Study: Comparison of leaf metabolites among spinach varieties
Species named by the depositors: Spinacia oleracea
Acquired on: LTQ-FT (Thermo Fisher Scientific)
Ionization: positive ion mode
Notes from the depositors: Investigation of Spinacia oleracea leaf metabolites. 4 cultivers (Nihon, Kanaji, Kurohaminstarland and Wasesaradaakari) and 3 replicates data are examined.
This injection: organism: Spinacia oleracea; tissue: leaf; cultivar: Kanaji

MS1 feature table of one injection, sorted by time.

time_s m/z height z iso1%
2265 812.417 7.8e3 - -
2265 840.499 6.9e3 - -
2265 470.349 6.2e3 - -
2267 376.029 2.1e4 - -
2269 591.497 9.1e3 - -
2273 253.086 4.5e4 - -
2273 609.263 1.4e4 - -
2275 810.933 9.9e3 - -
2275 540.600 5.5e3 3 116
2275 758.538 5.5e3 - -
2275 786.558 4.6e3 - -
2276 142.097 1.7e4 - -
2278 621.252 7.7e3 - -
2278 1229.541 5.9e3 - -
2280 391.284 6.3e3 - -
2282 359.076 1.1e4 - -
2284 266.232 3.7e4 - -
2284 610.266 5.7e3 - -
2286 142.097 1.7e4 - -
2286 600.412 1.3e4 - -
2288 679.389 1.7e4 - -
2289 696.416 2.0e4 - -
2289 609.263 1.4e4 - -
2291 599.409 4.5e4 - -
2291 304.641 8.9e3 - -
2291 736.463 4.8e3 - -
2293 737.494 3.3e4 - -
2293 143.118 7.1e3 - -
2293 380.023 5.5e3 - -
2293 304.645 4.2e3 - -
2295 1230.547 5.9e3 - -
2297 377.041 4.0e4 - -
2297 609.264 1.3e4 - -
2297 381.035 1.3e4 - -
2297 518.309 9.5e3 - -
2297 518.332 9.0e3 - -
2297 117.590 4.2e3 - -
2298 253.086 3.9e4 - -
2298 142.097 1.7e4 - -
2298 738.496 9.5e3 - -
2300 540.620 7.4e3 - -
2300 916.608 5.1e3 - -
2302 189.017 3.3e3 - -
2304 377.041 3.9e4 - -
2304 236.184 2.9e4 - -
2304 741.525 1.9e4 - -
2304 809.394 8.0e3 - -
2304 810.951 4.9e3 - -
2306 382.029 1.0e4 - -
2306 616.407 1.0e4 - -
2306 818.412 9.1e3 - -
2306 740.495 6.5e3 - -
2309 236.184 3.6e4 - -
2309 266.232 2.8e4 - -
2309 392.284 6.6e3 - -
2309 198.185 6.6e3 - -
2309 540.933 4.9e3 - -
2311 615.404 2.5e4 - -
2311 249.206 1.3e4 - -
2315 142.097 2.0e4 - -
2315 394.317 6.5e3 - -
2319 609.263 1.1e4 - -
2319 1242.534 8.5e3 - -
2319 621.281 6.3e3 - -
2320 253.086 3.1e4 - -
2322 540.932 5.5e3 - -
2324 235.182 1.4e4 - -
2324 392.284 7.0e3 - -
2324 392.795 4.2e3 - -
2326 142.097 1.6e4 - -
2326 188.019 9.5e3 - -
2326 916.606 8.0e3 - -
2330 714.550 7.1e3 - -
2332 249.206 1.5e4 - -
2332 540.620 4.1e3 - -
2332 188.017 3.6e3 - -
2333 609.263 1.7e4 - -
2333 623.277 1.2e4 - -
2333 1229.540 6.4e3 - -
2335 754.537 6.3e3 - -
2337 198.185 8.7e3 - -
2337 189.018 6.8e3 - -
2337 392.301 6.3e3 - -
2339 785.621 6.0e3 - -
2343 236.184 3.6e4 - -
2343 266.232 3.0e4 - -
2343 483.271 1.5e4 - -
2343 610.211 1.1e4 - -
2343 411.769 7.8e3 - -
2343 392.287 6.8e3 - -
2343 754.553 5.5e3 - -
2345 392.293 1.1e4 - -
2346 253.086 2.3e4 - -
2346 143.118 5.3e3 - -
2346 737.472 4.3e3 - -
2348 610.267 4.4e3 - -
2350 1241.532 1.2e4 - -
2350 478.279 9.6e3 - -
2350 188.019 9.1e3 - -
2352 142.097 2.0e4 - -
